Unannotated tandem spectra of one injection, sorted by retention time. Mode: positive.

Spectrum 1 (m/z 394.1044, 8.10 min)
94.0570 / 3651, 101.0280 / 1905, 101.9971 / 2380, 114.0306 / 10000, 121.0203 / 3811, 150.0221 / 3811, 252.9339 / 2301, 259.1504 / 3015, 260.0770 / 3413, 278.9478 / 3015, 285.1346 / 2936, 329.1680 / 4367, 329.9074 / 3096, 331.1608 / 3015, 337.2044 / 2222, 348.0950 / 3571, 375.1701 / 4208, 376.1059 / 2936

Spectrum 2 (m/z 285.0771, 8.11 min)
91.0572 / 440, 104.0445 / 340, 111.0496 / 390, 113.0094 / 420, 116.0435 / 380, 117.0481 / 370, 118.0641 / 310, 119.0736 / 360, 125.0141 / 360, 154.0248 / 520, 156.0310 / 430, 159.9551 / 320, 194.0899 / 310, 255.0772 / 190, 255.7110 / 210, 257.0779 / 390, 258.0927 / 540, 285.0755 / 10000

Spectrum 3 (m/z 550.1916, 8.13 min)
99.0904 / 714, 103.0310 / 1470, 105.0303 / 961, 106.0684 / 917, 114.0310 / 2198, 115.0424 / 801, 132.0411 / 742, 143.0821 / 1398, 261.0706 / 844, 274.1141 / 2125, 315.0684 / 815, 333.0908 / 2869, 334.0892 / 728, 355.2926 / 742, 376.0908 / 4570, 408.1188 / 10000, 409.1346 / 1398, 410.1122 / 1135

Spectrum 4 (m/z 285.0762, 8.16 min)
89.0351 / 583, 91.0479 / 737, 104.0446 / 437, 107.0401 / 146, 116.0445 / 470, 117.0509 / 340, 118.0617 / 875, 119.0741 / 470, 126.0210 / 364, 140.0317 / 283, 142.0032 / 413, 250.7657 / 316, 255.0581 / 373, 257.1097 / 324, 258.0777 / 324, 267.1165 / 283, 268.1444 / 300, 285.0796 / 10000

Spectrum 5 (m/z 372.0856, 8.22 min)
123.0447 / 5368, 249.9683 / 4211, 256.0302 / 6211, 257.0548 / 3895, 260.0757 / 7050, 270.0202 / 6946, 275.0255 / 4105, 283.0101 / 3895, 295.0715 / 4105, 297.0791 / 8421, 298.0666 / 4526, 311.0760 / 3999, 323.0457 / 4105, 328.0398 / 4211, 341.0690 / 4211, 342.8925 / 4630, 355.0645 / 10000, 356.0526 / 5580

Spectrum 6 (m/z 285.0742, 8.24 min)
89.0219 / 4545, 116.0526 / 5224, 118.0616 / 10000, 119.0650 / 3409, 122.9875 / 1477, 125.0155 / 6702, 127.0022 / 909, 132.0391 / 5679, 164.0020 / 3522, 190.9608 / 1704, 241.9517 / 1817, 255.0768 / 3067, 257.0711 / 2159, 258.0590 / 4317

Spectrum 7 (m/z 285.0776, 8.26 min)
47.0215 / 100, 98.9977 / 427, 105.0308 / 482, 112.9953 / 464, 116.9674 / 355, 117.0510 / 891, 118.0698 / 246, 119.0699 / 364, 119.8593 / 118, 139.0137 / 400, 141.0716 / 327, 154.0392 / 127, 180.1024 / 118, 215.0814 / 191, 259.0847 / 300, 285.0756 / 10000

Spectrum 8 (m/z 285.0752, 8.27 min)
91.0322 / 278, 104.0381 / 361, 105.0679 / 361, 118.0674 / 742, 119.0728 / 474, 145.0714 / 278, 154.0528 / 371, 168.0742 / 72, 188.2313 / 175, 207.0906 / 495, 229.0638 / 433, 257.0723 / 959, 259.0701 / 206, 267.7862 / 124, 285.0750 / 10000

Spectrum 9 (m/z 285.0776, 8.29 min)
91.0461 / 854, 98.0098 / 573, 105.0355 / 618, 116.0412 / 382, 117.0486 / 416, 125.0087 / 404, 241.0477 / 450, 255.0835 / 337, 278.0570 / 180, 285.0739 / 10000

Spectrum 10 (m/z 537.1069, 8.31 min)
117.0776 / 1656, 255.0264 / 1804, 260.0508 / 1332, 269.1891 / 1361, 273.0297 / 1420, 275.0640 / 2278, 276.0806 / 1332, 301.0529 / 10000, 303.0544 / 1835, 333.0960 / 1361, 359.0581 / 1804, 361.0654 / 7280, 362.0734 / 1479, 363.0918 / 3579, 382.1415 / 1893, 408.1468 / 1569, 474.8044 / 1509, 497.9663 / 1361

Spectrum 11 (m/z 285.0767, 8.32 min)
91.0496 / 240, 100.0128 / 124, 104.0415 / 99, 111.0379 / 157, 115.0535 / 182, 117.1205 / 116, 119.0641 / 315, 123.0220 / 365, 133.0336 / 149, 146.0954 / 414, 178.0677 / 91, 257.0821 / 1052, 259.0834 / 398, 285.0771 / 10000

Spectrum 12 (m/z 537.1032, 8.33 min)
95.0219 / 1111, 106.0618 / 975, 114.0384 / 998, 116.0664 / 952, 261.0511 / 1179, 273.0532 / 1111, 274.0241 / 1814, 278.9629 / 1043, 283.0447 / 1224, 284.9515 / 1293, 301.0529 / 10000, 302.0456 / 975, 303.2921 / 1043, 309.0825 / 998, 336.9179 / 1043, 361.0724 / 9204, 362.0768 / 1882, 537.0994 / 5693

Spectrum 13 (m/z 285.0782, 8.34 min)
92.0490 / 182, 98.9716 / 234, 104.0419 / 214, 106.9732 / 266, 111.1121 / 234, 117.0542 / 363, 119.0606 / 162, 120.0850 / 253, 125.0167 / 344, 127.0252 / 240, 128.0121 / 240, 129.0623 / 298, 131.0513 / 253, 257.0135 / 305, 257.0973 / 234, 267.1243 / 311, 271.0270 / 182, 285.0748 / 10000

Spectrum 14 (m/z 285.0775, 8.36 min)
86.0494 / 77, 89.0343 / 287, 91.0489 / 399, 103.0359 / 350, 104.0503 / 448, 105.0497 / 189, 118.0591 / 217, 118.9152 / 133, 125.0090 / 266, 126.0241 / 322, 127.0088 / 161, 147.0559 / 245, 149.0556 / 238, 175.8323 / 315, 194.1070 / 231, 257.1047 / 399, 285.0759 / 10000

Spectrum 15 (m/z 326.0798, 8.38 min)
110.0359 / 543, 228.2201 / 500, 236.0863 / 428, 250.0772 / 557, 260.0556 / 457, 265.0616 / 500, 270.1109 / 486, 283.0732 / 371, 285.0480 / 571, 287.0019 / 414, 288.1116 / 557, 289.1513 / 600, 291.1101 / 2729, 297.1030 / 300, 307.0349 / 428, 309.0388 / 757, 311.0460 / 729, 326.0842 / 10000

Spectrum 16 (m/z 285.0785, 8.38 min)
91.0533 / 1006, 98.9799 / 471, 104.0404 / 471, 109.0291 / 255, 114.0014 / 612, 116.0439 / 1503, 118.0628 / 841, 119.0657 / 1121, 125.0451 / 331, 143.0666 / 561, 147.0805 / 497, 217.8637 / 497, 223.0620 / 382, 267.0377 / 382, 270.0552 / 599, 285.0749 / 10000

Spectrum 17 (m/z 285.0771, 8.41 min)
89.0133 / 229, 89.1189 / 133, 102.0491 / 544, 118.0535 / 495, 124.0218 / 109, 129.0430 / 254, 138.0481 / 423, 143.0949 / 507, 165.0608 / 531, 193.0939 / 290, 215.7887 / 97, 257.0678 / 374, 259.1311 / 423, 263.8965 / 471, 283.2696 / 72, 285.0795 / 10000

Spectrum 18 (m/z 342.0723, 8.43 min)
95.0673 / 1165, 103.0524 / 1111, 127.0552 / 596, 256.0431 / 1111, 257.7281 / 515, 274.0714 / 542, 278.8415 / 1084, 279.9543 / 922, 284.0337 / 3416, 285.0162 / 840, 286.0341 / 975, 298.0741 / 732, 300.0136 / 704, 313.9797 / 542, 323.2432 / 1328, 324.0668 / 651, 327.2125 / 1057, 342.0764 / 10000

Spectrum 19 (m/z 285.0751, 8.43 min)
117.0509 / 310, 118.0594 / 247, 125.0096 / 367, 126.0154 / 367, 127.0070 / 275, 143.9729 / 106, 144.0504 / 289, 243.0480 / 113, 257.0723 / 233, 258.1561 / 303, 259.2496 / 176, 282.7766 / 162, 283.0283 / 92, 285.0752 / 10000

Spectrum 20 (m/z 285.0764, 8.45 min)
92.0543 / 267, 104.0470 / 1060, 105.0373 / 184, 116.0329 / 451, 116.9874 / 125, 117.0550 / 518, 119.0672 / 309, 124.9384 / 75, 125.0130 / 409, 127.0153 / 275, 179.0426 / 284, 255.0533 / 250, 257.0952 / 576, 258.0865 / 284, 285.0775 / 10000

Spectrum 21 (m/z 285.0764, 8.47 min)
89.0301 / 72, 91.0451 / 267, 91.9659 / 87, 113.0582 / 339, 117.0576 / 267, 118.0606 / 188, 119.9860 / 418, 127.9185 / 108, 127.9834 / 115, 141.0009 / 267, 200.0530 / 115, 207.0871 / 368, 241.0458 / 188, 257.0914 / 440, 267.1351 / 151, 268.1595 / 216, 269.0401 / 151, 285.0741 / 10000

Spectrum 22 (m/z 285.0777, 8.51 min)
91.0470 / 349, 97.0623 / 491, 100.0928 / 206, 104.0433 / 111, 105.0231 / 222, 116.9624 / 135, 117.0553 / 1736, 118.0633 / 388, 139.0021 / 190, 141.0053 / 325, 143.0559 / 246, 144.0485 / 333, 256.0283 / 341, 256.1658 / 143, 257.0764 / 935, 259.0863 / 404, 264.8381 / 103, 285.0782 / 10000

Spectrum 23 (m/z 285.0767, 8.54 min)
89.0287 / 269, 105.0249 / 241, 116.0576 / 214, 118.0547 / 103, 119.0713 / 386, 140.0061 / 255, 143.0568 / 352, 156.0329 / 352, 193.2209 / 214, 221.1008 / 145, 229.9653 / 131, 242.0554 / 269, 256.0869 / 97, 258.0783 / 193, 259.7825 / 131, 285.0771 / 10000

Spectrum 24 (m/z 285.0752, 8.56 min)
89.0327 / 229, 91.0442 / 253, 113.0319 / 229, 113.9516 / 272, 118.0535 / 148, 123.9955 / 148, 127.0052 / 210, 130.0335 / 352, 134.9015 / 235, 154.0546 / 192, 163.0044 / 179, 165.0932 / 297, 228.2313 / 260, 241.2814 / 74, 257.0882 / 315, 257.8860 / 80, 258.0778 / 216, 285.0764 / 10000

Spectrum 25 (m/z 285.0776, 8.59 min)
89.0322 / 422, 91.0413 / 515, 100.0124 / 93, 104.0437 / 388, 105.0354 / 388, 115.0085 / 321, 115.9535 / 143, 116.9606 / 59, 117.0793 / 363, 125.0287 / 321, 128.0609 / 354, 143.0580 / 236, 152.0029 / 329, 193.1077 / 228, 234.9303 / 110, 257.0781 / 675, 259.0950 / 270, 285.0760 / 10000

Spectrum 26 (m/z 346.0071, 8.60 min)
97.0693 / 6001, 108.0794 / 2333, 108.8470 / 2500, 111.0888 / 1750, 112.0966 / 8584, 115.9836 / 3083, 131.9681 / 3667, 172.0985 / 1917, 258.0285 / 7334, 259.0241 / 2250, 260.2158 / 1417, 271.1386 / 1833, 283.2132 / 2834, 284.0194 / 3167, 285.2501 / 1000, 302.0204 / 10000, 327.1941 / 4834, 344.2326 / 2084

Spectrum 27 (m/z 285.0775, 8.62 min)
54.9740 / 286, 104.0443 / 51, 116.0410 / 132, 117.0523 / 352, 119.0717 / 242, 126.0256 / 367, 144.0869 / 235, 193.1038 / 345, 242.7404 / 125, 257.0868 / 191, 285.0796 / 10000

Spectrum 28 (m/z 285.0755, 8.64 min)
89.0569 / 301, 101.0004 / 279, 117.0571 / 213, 118.0648 / 375, 125.0066 / 309, 127.0243 / 213, 207.0965 / 213, 208.9945 / 88, 255.0577 / 257, 257.0747 / 73, 258.8936 / 73, 259.0879 / 309, 285.0772 / 10000

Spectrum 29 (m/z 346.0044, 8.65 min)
97.0779 / 4019, 99.0928 / 3040, 111.0878 / 7842, 112.1025 / 3823, 116.9853 / 4216, 133.0767 / 3726, 160.9377 / 2646, 186.0146 / 4314, 256.0179 / 5786, 258.0349 / 3628, 265.9133 / 3235, 286.9840 / 4019, 291.0019 / 3430, 291.1928 / 3530, 302.0303 / 10000, 303.0612 / 2744, 328.1543 / 2844, 328.2396 / 3430

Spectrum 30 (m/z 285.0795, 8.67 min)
90.0461 / 235, 98.9912 / 361, 111.0632 / 259, 138.0046 / 338, 142.0562 / 369, 143.0859 / 275, 257.0758 / 573, 283.2403 / 259, 285.0762 / 10000

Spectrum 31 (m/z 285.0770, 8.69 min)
89.0366 / 430, 91.0500 / 764, 103.0338 / 363, 105.0307 / 439, 107.0367 / 439, 117.0559 / 458, 119.0657 / 745, 125.0179 / 745, 143.0545 / 315, 149.9699 / 306, 154.0660 / 382, 193.1033 / 583, 257.0775 / 1060, 259.0863 / 439, 266.1497 / 57, 282.8405 / 115, 285.0791 / 10000

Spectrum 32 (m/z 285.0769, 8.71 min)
86.0554 / 77, 91.0784 / 215, 105.0355 / 378, 118.0601 / 636, 119.0636 / 155, 127.0097 / 790, 130.9984 / 112, 134.9959 / 292, 154.0371 / 344, 172.8696 / 95, 180.0745 / 258, 249.2583 / 77, 257.0697 / 481, 257.9565 / 112, 258.1954 / 223, 285.0746 / 10000

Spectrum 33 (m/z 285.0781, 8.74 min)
94.0136 / 309, 100.0099 / 114, 104.0485 / 309, 113.0113 / 260, 116.0450 / 496, 117.0485 / 414, 123.0038 / 81, 125.0178 / 626, 130.0913 / 325, 143.0544 / 325, 154.0425 / 325, 193.0885 / 276, 239.7770 / 366, 257.0545 / 187, 257.8630 / 138, 258.9841 / 114, 269.0564 / 301, 285.0755 / 10000

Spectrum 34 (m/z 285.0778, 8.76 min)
91.0528 / 3674, 97.9269 / 8775, 98.0879 / 4493, 98.9959 / 10000, 103.9764 / 1429, 119.0590 / 7960, 125.0110 / 8370, 176.9865 / 5920, 255.7127 / 2246, 257.1037 / 2859, 279.7630 / 1837

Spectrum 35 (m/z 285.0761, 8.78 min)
84.9323 / 4085, 89.0300 / 4366, 95.0849 / 3664, 105.0277 / 4508, 116.0430 / 3945, 118.0665 / 10000, 123.0047 / 8874, 127.0184 / 7607, 136.9549 / 4366, 154.0327 / 5634, 156.0362 / 6197, 160.2050 / 7891, 167.0904 / 7186, 179.0860 / 4932, 243.0459 / 4790, 250.2543 / 3803, 257.0722 / 3098, 258.0791 / 5352

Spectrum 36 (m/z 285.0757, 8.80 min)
91.0481 / 467, 92.8955 / 284, 105.0640 / 393, 113.0092 / 275, 120.9082 / 320, 125.0258 / 393, 127.0145 / 448, 165.0655 / 192, 258.0812 / 357, 260.2339 / 192, 285.0757 / 10000

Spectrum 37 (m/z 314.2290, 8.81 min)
85.0209 / 1890, 219.2040 / 784, 234.9984 / 1567, 254.9108 / 2120, 255.0982 / 1245, 271.1114 / 1797, 273.9547 / 1060, 279.2432 / 1152, 304.8129 / 1106, 314.2250 / 10000

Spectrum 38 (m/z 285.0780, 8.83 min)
51.9878 / 153, 88.9833 / 64, 105.0450 / 297, 116.0373 / 249, 117.0558 / 353, 119.0685 / 321, 145.0483 / 289, 149.9890 / 137, 154.0356 / 378, 157.0301 / 361, 239.0271 / 265, 242.2870 / 96, 257.0797 / 450, 259.0849 / 265, 271.2162 / 72, 285.0768 / 10000

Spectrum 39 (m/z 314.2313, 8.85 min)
107.0866 / 1573, 114.9827 / 1279, 270.1036 / 2131, 287.1684 / 1311, 314.2292 / 10000

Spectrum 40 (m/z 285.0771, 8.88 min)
90.8961 / 342, 92.0573 / 278, 97.9842 / 235, 98.9979 / 257, 104.0451 / 249, 117.0513 / 257, 118.0594 / 228, 136.1603 / 78, 152.0364 / 143, 228.0641 / 242, 256.0555 / 135, 256.9562 / 114, 257.0789 / 663, 259.2515 / 86, 285.0792 / 10000

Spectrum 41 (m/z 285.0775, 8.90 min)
90.0383 / 139, 91.0533 / 285, 103.0521 / 232, 104.0504 / 232, 106.0363 / 244, 118.0792 / 174, 125.0179 / 128, 128.0126 / 174, 143.0192 / 302, 152.0106 / 238, 154.0471 / 285, 181.0334 / 192, 190.1705 / 128, 192.0808 / 262, 257.1030 / 395, 258.0936 / 174, 259.0741 / 360, 285.0761 / 10000

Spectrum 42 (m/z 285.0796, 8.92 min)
91.0597 / 152, 105.0427 / 159, 117.0557 / 729, 118.0695 / 354, 124.0065 / 419, 125.1047 / 116, 130.0370 / 289, 138.0423 / 224, 139.0003 / 325, 142.0311 / 152, 143.0575 / 643, 192.0721 / 347, 206.0858 / 152, 206.9301 / 123, 257.0718 / 520, 258.1316 / 195, 258.9186 / 101, 285.0763 / 10000

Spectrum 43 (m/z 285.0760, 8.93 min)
76.0217 / 205, 104.0465 / 450, 116.0514 / 246, 118.0624 / 123, 119.0654 / 437, 125.0108 / 416, 127.0134 / 321, 141.0534 / 205, 143.0565 / 61, 179.0812 / 294, 192.0797 / 273, 255.0564 / 314, 257.1354 / 273, 258.0723 / 75, 285.0750 / 10000

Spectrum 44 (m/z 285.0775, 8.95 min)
62.9189 / 143, 92.1268 / 54, 116.0472 / 353, 116.9780 / 278, 118.0592 / 1677, 124.0070 / 353, 125.0241 / 224, 126.0207 / 244, 151.9659 / 353, 193.0768 / 367, 257.0803 / 353, 259.0874 / 740, 264.8394 / 88, 278.3374 / 177, 283.2357 / 326, 285.0769 / 10000

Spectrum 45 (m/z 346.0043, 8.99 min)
95.0824 / 2316, 97.0785 / 2263, 98.9664 / 2000, 99.0839 / 2263, 99.9714 / 1421, 100.9562 / 2158, 101.9550 / 1368, 112.0944 / 10000, 115.9741 / 1685, 127.8755 / 947, 156.9952 / 1578, 258.0280 / 1947, 297.1599 / 2053, 302.0287 / 9316, 303.0213 / 2316, 311.8722 / 1578, 320.1635 / 2106, 330.9039 / 2632

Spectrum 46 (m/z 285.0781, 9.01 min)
61.0778 / 161, 100.9843 / 161, 104.0609 / 797, 117.0497 / 209, 118.0877 / 185, 126.1488 / 257, 130.0565 / 129, 139.0139 / 209, 143.0900 / 362, 255.8077 / 97, 257.0606 / 266, 285.0792 / 10000

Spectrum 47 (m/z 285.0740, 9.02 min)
98.9905 / 329, 104.0440 / 367, 106.0553 / 299, 116.0381 / 299, 117.0556 / 444, 119.0695 / 314, 123.0145 / 352, 125.0149 / 337, 138.9949 / 360, 143.0554 / 367, 154.0353 / 268, 156.0350 / 406, 167.0748 / 367, 240.0461 / 322, 255.0736 / 345, 256.8458 / 452, 257.0771 / 942, 285.0769 / 10000

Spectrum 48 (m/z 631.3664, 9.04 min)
102.0454 / 1199, 105.0659 / 1798, 146.0520 / 1175, 301.1318 / 1007, 393.4575 / 1487, 397.2063 / 1055, 401.2931 / 10000, 401.4333 / 1775, 402.3180 / 1870, 419.3108 / 8057, 420.3163 / 1295, 444.8599 / 1127, 477.3095 / 1079, 515.9224 / 1055, 571.0255 / 1175, 577.3356 / 2781, 595.3090 / 1031, 618.1429 / 1247

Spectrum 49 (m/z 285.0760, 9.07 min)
58.0891 / 253, 81.0759 / 197, 98.9975 / 412, 103.0665 / 216, 105.0526 / 375, 113.8843 / 300, 117.0472 / 422, 118.0565 / 422, 119.0131 / 94, 125.0086 / 619, 257.0737 / 544, 258.0788 / 347, 258.3113 / 66, 259.0913 / 693, 285.0766 / 10000

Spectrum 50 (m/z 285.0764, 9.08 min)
72.9238 / 437, 91.0488 / 257, 92.0506 / 475, 107.0808 / 424, 109.0627 / 527, 113.0179 / 823, 117.0509 / 514, 118.0571 / 514, 125.0081 / 411, 127.0050 / 617, 144.0665 / 617, 244.2068 / 334, 249.9860 / 527, 254.0446 / 90, 256.8372 / 206, 258.1036 / 591, 285.0807 / 10000

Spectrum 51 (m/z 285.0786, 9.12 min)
104.0422 / 238, 109.8617 / 68, 114.0355 / 334, 116.9730 / 249, 117.0488 / 312, 118.0597 / 681, 119.0733 / 436, 130.9444 / 204, 215.7559 / 153, 257.0933 / 385, 258.0764 / 153, 269.0274 / 266, 285.0785 / 10000

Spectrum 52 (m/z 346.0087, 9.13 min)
99.0892 / 5303, 109.1152 / 4395, 111.0825 / 1212, 112.1004 / 7349, 121.1560 / 1061, 123.0160 / 3560, 127.0856 / 2651, 153.0108 / 2727, 258.0269 / 2046, 275.2029 / 3030, 284.1293 / 1515, 287.0850 / 1895, 302.0179 / 10000, 303.0349 / 4924, 304.9038 / 2273, 305.2901 / 1515, 317.0983 / 2197, 337.2366 / 2197

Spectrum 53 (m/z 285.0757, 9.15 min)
104.0419 / 295, 114.0267 / 140, 117.0511 / 449, 118.0587 / 175, 119.0690 / 246, 124.9029 / 147, 125.0076 / 351, 151.0468 / 267, 154.0327 / 218, 193.1272 / 281, 217.7817 / 84, 243.0492 / 253, 257.0872 / 379, 285.0753 / 10000

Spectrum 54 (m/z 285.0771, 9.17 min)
91.0485 / 548, 104.0530 / 638, 105.0386 / 68, 116.0461 / 390, 118.0628 / 345, 120.1227 / 143, 125.0116 / 330, 127.0012 / 450, 134.0679 / 443, 135.0141 / 113, 152.0101 / 360, 154.0508 / 360, 257.0842 / 248, 258.0773 / 285, 268.0297 / 375, 279.2837 / 60, 285.0765 / 10000

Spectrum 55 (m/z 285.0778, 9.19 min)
99.0072 / 353, 116.9842 / 159, 117.0707 / 557, 118.0563 / 1608, 119.0691 / 274, 123.0036 / 362, 125.0189 / 300, 129.0862 / 265, 140.0291 / 309, 142.0164 / 380, 144.0690 / 512, 147.9865 / 141, 154.0407 / 238, 255.0633 / 292, 257.0866 / 972, 258.9838 / 203, 259.1420 / 415, 285.0768 / 10000

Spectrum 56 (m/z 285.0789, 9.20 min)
100.9971 / 507, 104.0442 / 516, 115.0050 / 258, 122.9981 / 486, 125.0173 / 526, 126.0191 / 378, 127.0322 / 507, 143.0562 / 397, 144.0926 / 328, 207.1423 / 278, 222.1222 / 437, 257.0859 / 685, 285.0785 / 10000

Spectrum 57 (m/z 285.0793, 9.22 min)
91.0481 / 377, 98.9908 / 287, 102.0320 / 260, 105.0536 / 240, 117.0502 / 787, 117.9870 / 151, 118.8812 / 164, 119.0763 / 171, 144.0583 / 205, 150.0054 / 171, 152.0280 / 322, 154.0660 / 212, 163.0089 / 342, 197.0176 / 199, 257.0721 / 260, 259.0815 / 315, 261.1909 / 199, 285.0757 / 10000

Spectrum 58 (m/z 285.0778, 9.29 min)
105.0257 / 494, 116.0428 / 267, 117.0673 / 545, 119.0610 / 453, 121.1482 / 185, 125.0297 / 319, 127.0175 / 339, 166.9849 / 391, 193.0837 / 617, 234.8771 / 144, 252.9916 / 154, 255.0638 / 329, 256.0704 / 339, 257.0625 / 483, 258.0880 / 875, 262.9591 / 278, 269.0394 / 216, 285.0787 / 10000

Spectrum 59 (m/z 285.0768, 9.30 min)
89.0351 / 353, 90.0406 / 230, 98.9968 / 223, 115.0378 / 330, 116.0437 / 300, 117.0550 / 292, 118.0603 / 230, 119.0686 / 300, 125.0038 / 246, 127.0030 / 307, 143.0636 / 169, 145.0943 / 238, 154.0406 / 276, 221.1058 / 315, 257.0978 / 131, 259.0892 / 269, 267.0826 / 300, 285.0761 / 10000

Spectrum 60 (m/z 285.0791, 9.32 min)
104.0889 / 279, 105.0289 / 246, 116.0524 / 607, 117.9485 / 181, 118.0627 / 952, 119.0649 / 484, 125.0344 / 295, 138.9916 / 320, 147.1120 / 402, 152.0256 / 328, 164.0710 / 181, 166.9518 / 287, 179.0452 / 82, 254.0648 / 230, 256.9087 / 148, 257.0451 / 262, 259.0920 / 238, 285.0769 / 10000

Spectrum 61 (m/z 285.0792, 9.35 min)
63.0497 / 161, 64.0275 / 111, 83.0769 / 383, 91.0577 / 242, 99.0011 / 898, 104.0440 / 414, 106.0616 / 474, 112.9929 / 192, 117.0510 / 1292, 118.9884 / 121, 119.0790 / 424, 125.0114 / 626, 144.0446 / 323, 165.0636 / 525, 180.0440 / 595, 195.0392 / 414, 257.0887 / 1322, 285.0769 / 10000

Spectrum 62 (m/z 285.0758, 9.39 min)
100.9900 / 214, 117.0531 / 208, 119.0582 / 113, 125.0038 / 283, 129.0072 / 246, 154.0172 / 302, 257.0685 / 605, 258.0156 / 139, 259.0808 / 214, 283.1516 / 208, 285.0758 / 10000

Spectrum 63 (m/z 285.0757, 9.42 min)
89.0114 / 87, 91.0540 / 485, 92.0559 / 504, 98.9486 / 349, 104.0441 / 426, 117.0578 / 1095, 118.0553 / 184, 119.0602 / 233, 120.9156 / 87, 125.0200 / 397, 129.0078 / 417, 143.0449 / 378, 146.0884 / 359, 150.0275 / 262, 154.0335 / 446, 257.0956 / 378, 285.0770 / 10000

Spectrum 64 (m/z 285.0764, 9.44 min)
91.0456 / 550, 100.9975 / 266, 104.0431 / 791, 105.0312 / 205, 113.0184 / 296, 117.0551 / 550, 118.0590 / 332, 125.0140 / 193, 126.0166 / 242, 137.9170 / 193, 140.0320 / 278, 144.9691 / 175, 150.0107 / 229, 156.0402 / 362, 241.0450 / 260, 255.0625 / 290, 259.1147 / 217, 285.0751 / 10000

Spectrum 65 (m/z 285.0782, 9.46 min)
91.0501 / 235, 96.0770 / 272, 104.0677 / 235, 105.0261 / 353, 107.0827 / 367, 118.0580 / 404, 127.0085 / 338, 129.0876 / 132, 143.0572 / 250, 154.0379 / 389, 202.1592 / 73, 230.1096 / 198, 255.0449 / 191, 257.0742 / 573, 258.0995 / 220, 259.0967 / 411, 280.1636 / 162, 285.0762 / 10000

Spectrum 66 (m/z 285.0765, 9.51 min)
51.0185 / 145, 97.8556 / 298, 99.0045 / 256, 104.0442 / 284, 105.0261 / 222, 112.0041 / 312, 116.0411 / 409, 119.0758 / 326, 129.0502 / 180, 149.9357 / 132, 186.0117 / 270, 201.8665 / 249, 245.9615 / 229, 257.0945 / 305, 259.7961 / 138, 277.8932 / 201, 285.0764 / 10000

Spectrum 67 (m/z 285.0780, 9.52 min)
91.0484 / 384, 107.9317 / 271, 114.0027 / 286, 118.0602 / 271, 119.0740 / 75, 127.0063 / 211, 140.0267 / 421, 141.0627 / 113, 142.9702 / 158, 144.0642 / 263, 155.1215 / 60, 177.8246 / 113, 257.0793 / 331, 285.0783 / 10000

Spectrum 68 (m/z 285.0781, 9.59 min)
90.9694 / 109, 99.1366 / 58, 118.0617 / 604, 119.0699 / 793, 120.0376 / 334, 122.9756 / 276, 125.0091 / 175, 191.0643 / 255, 193.0953 / 349, 257.0526 / 247, 268.9372 / 51, 285.0766 / 10000

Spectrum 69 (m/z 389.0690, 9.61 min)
97.0565 / 1403, 101.0564 / 1097, 109.0443 / 6963, 110.0444 / 1505, 117.0555 / 1428, 133.0968 / 1224, 149.0139 / 1224, 282.8948 / 1122, 297.0621 / 1199, 301.9909 / 1097, 311.0392 / 2603, 327.0690 / 4312, 328.0542 / 1148, 337.2735 / 1148, 371.0603 / 6226, 372.0561 / 2397, 387.2820 / 2986, 389.0654 / 10000

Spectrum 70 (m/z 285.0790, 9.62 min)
91.0482 / 577, 101.0093 / 66, 115.0424 / 289, 116.0396 / 276, 117.9631 / 85, 142.0465 / 282, 144.0401 / 262, 155.0557 / 144, 255.1207 / 276, 257.0713 / 564, 258.1209 / 79, 273.9740 / 72, 285.0770 / 10000

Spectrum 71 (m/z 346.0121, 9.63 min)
111.0876 / 9774, 112.0912 / 8444, 127.1177 / 3554, 155.9156 / 5110, 189.0066 / 4222, 253.0963 / 7999, 262.7769 / 3334, 287.0514 / 7334, 294.0786 / 10000, 298.1697 / 1556, 303.0899 / 3777, 305.8611 / 9335, 311.8060 / 2444, 328.0786 / 3112, 344.4009 / 1777

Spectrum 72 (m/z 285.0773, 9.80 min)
89.0334 / 399, 91.0329 / 438, 116.0451 / 304, 117.0591 / 257, 121.8969 / 67, 125.0401 / 323, 128.0546 / 409, 153.0583 / 285, 225.9158 / 342, 238.2415 / 314, 241.0505 / 95, 256.9314 / 228, 257.0765 / 304, 258.7982 / 152, 259.0643 / 276, 271.0418 / 304, 278.0208 / 95, 285.0743 / 10000

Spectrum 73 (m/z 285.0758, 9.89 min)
91.0491 / 4486, 105.0281 / 5701, 114.0258 / 1589, 116.0423 / 4580, 117.0555 / 7855, 118.0682 / 3927, 125.0137 / 5982, 137.0010 / 3272, 139.0130 / 2805, 145.0656 / 2897, 155.9892 / 1683, 165.9898 / 3834, 166.0710 / 2897, 184.1998 / 3085, 256.9142 / 3647, 257.0765 / 10000, 259.0899 / 3647

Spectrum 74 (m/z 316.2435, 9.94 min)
113.9484 / 1158, 127.0433 / 1130, 159.0691 / 678, 257.1908 / 847, 274.0509 / 763, 275.0390 / 649, 275.1400 / 763, 316.2477 / 10000

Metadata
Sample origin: Homo sapiens
Acquired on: micrOTOF-Q II
Method: reverse phase C18, ESI positive, micrOTOF-Q II
Extract: acetonitrile-methanol (1:1)
Material: blood
Clinical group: COVID-19 (SARS-CoV-2), hospitalized
Study: Randomized clinical trial for the treatment of moderate to severe cases of the disease caused by the new coronavirus-2019 with chloroquine and placebo versus chloroquine and colchicine
Tags: SARS-CoV-2, Covid-19, chloroquine, colchicine, CoronaMassKB
Accession: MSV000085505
